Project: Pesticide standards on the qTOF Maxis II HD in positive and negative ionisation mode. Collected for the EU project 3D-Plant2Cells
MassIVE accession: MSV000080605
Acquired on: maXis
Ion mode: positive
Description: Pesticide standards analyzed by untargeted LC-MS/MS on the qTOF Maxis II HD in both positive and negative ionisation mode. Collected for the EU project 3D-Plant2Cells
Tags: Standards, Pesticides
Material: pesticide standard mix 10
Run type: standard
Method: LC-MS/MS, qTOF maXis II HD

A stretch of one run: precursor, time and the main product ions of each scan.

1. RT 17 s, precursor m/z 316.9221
 Peak m/z  Relative
-------------------
  120.967       100
  270.930        33
  154.939        33
  190.970        31
  136.931        26
  252.899        16
  254.948        16
  218.941        14
  210.163        10
  219.092         8
  237.905         8
  179.854         8
  255.238         6
  126.042         6
  150.102         6
  270.898         5

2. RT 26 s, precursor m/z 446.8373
 Peak m/z  Relative
-------------------
  268.892       100
  250.881        30
  348.858        13
  188.925        12
  286.901        10
  170.914         3
  206.935         3
  260.878         3
  232.875         2

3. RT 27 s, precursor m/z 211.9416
 Peak m/z  Relative
-------------------
  188.924       100
  170.915        60
  211.940        30
  180.908        28
  206.936        20
  152.906        15
  193.931        14
  154.941        10
  172.956         9
   90.946         7
  162.899         6
  176.973         5
   71.050         4
  188.892         4
  184.930         4
   72.935         4

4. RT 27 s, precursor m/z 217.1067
 Peak m/z  Relative
-------------------
  217.105       100
  125.060        28
  188.927        16
  118.921        16
  136.928        14
  190.964         8
  154.946         5
  170.918         5
  206.943         4
  172.953         4
  194.812         3
  176.957         3
  185.035         3

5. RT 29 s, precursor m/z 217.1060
 Peak m/z  Relative
-------------------
  217.105       100
  125.059        21
  188.926        19
  190.965        15
  194.946        12
  172.953        11
  170.912        11
  129.016         6
   97.030         5
  118.924         5
  206.941         5
  120.970         3
  136.930         3
  148.073         3
   89.940         3

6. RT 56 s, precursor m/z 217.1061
 Peak m/z  Relative
-------------------
  217.105       100
  125.059        19
   84.959        14
  176.932         9
  194.949         6
  212.951         6
  211.959         6
  130.999         5
  188.925         5
  190.968         5
  136.934         4
  153.013         4
  155.071         4
  207.044         3
  193.947         3

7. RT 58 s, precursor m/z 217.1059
 Peak m/z  Relative
-------------------
  217.105       100
  194.944        17
  188.924        12
  125.060        12
  176.933        10
  154.947         9
  175.938         7
  170.921         7
  119.003         6
  206.938         6
  172.954         6
   90.951         5
  154.985         5
   84.959         4
  136.936         4
  190.906         4
  167.002         4
  101.993         3
  190.964         3
   88.947         3

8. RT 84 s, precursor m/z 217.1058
 Peak m/z  Relative
-------------------
  217.105       100
  125.060        22
   84.959        13
  149.011        11
  194.945        10
  105.052         9
  170.913         6
   97.014         5
  115.040         5
  172.957         5
  128.011         4
  186.917         4
  123.986         4
  154.949         4
  187.069         3
  212.948         3

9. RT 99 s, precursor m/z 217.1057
 Peak m/z  Relative
-------------------
  217.104       100
  131.003        11
  125.061        10
  194.945         9
  100.994         5
  190.964         5
  195.022         5
  129.022         5
   84.957         4
  158.922         4
  157.069         4
   79.056         4
  152.995         3

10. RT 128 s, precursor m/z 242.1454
 Peak m/z  Relative
-------------------
  186.082       100
  242.144        79
  158.051        70
  200.097        57
  116.029        18
  187.084        12
   91.031        11
   85.052         6
  144.055         6
  110.051         6
  159.059         5
   96.057         5
  149.009         5
  121.064         5
   91.053         4
  117.026         4
  107.047         4
  186.037         4
  193.951         3
  176.797         3
  201.101         3
  128.966         3
  136.932         3
  143.010         3
   74.006         3
  231.080         3
  116.915         2
  154.945         2

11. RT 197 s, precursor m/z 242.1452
 Peak m/z  Relative
-------------------
  186.083       100
  158.050        64
  242.144        62
  200.097        30
  116.029        14
  110.046         7
  138.079         6
   85.051         6
  107.052         5
   91.030         5
  159.058         5
  187.076         4
  152.116         4
  201.091         3
   96.056         3
   77.040         3
  118.116         2
   71.063         2
  185.923         2
  144.058         2
  131.974         2

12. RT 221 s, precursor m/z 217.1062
 Peak m/z  Relative
-------------------
  217.105       100
  125.060        19
  131.005        11
  136.936         4
  136.077         3
  145.071         3
  152.938         3
   97.990         3
  135.921         3
  129.017         3
  175.101         3
  172.015         3
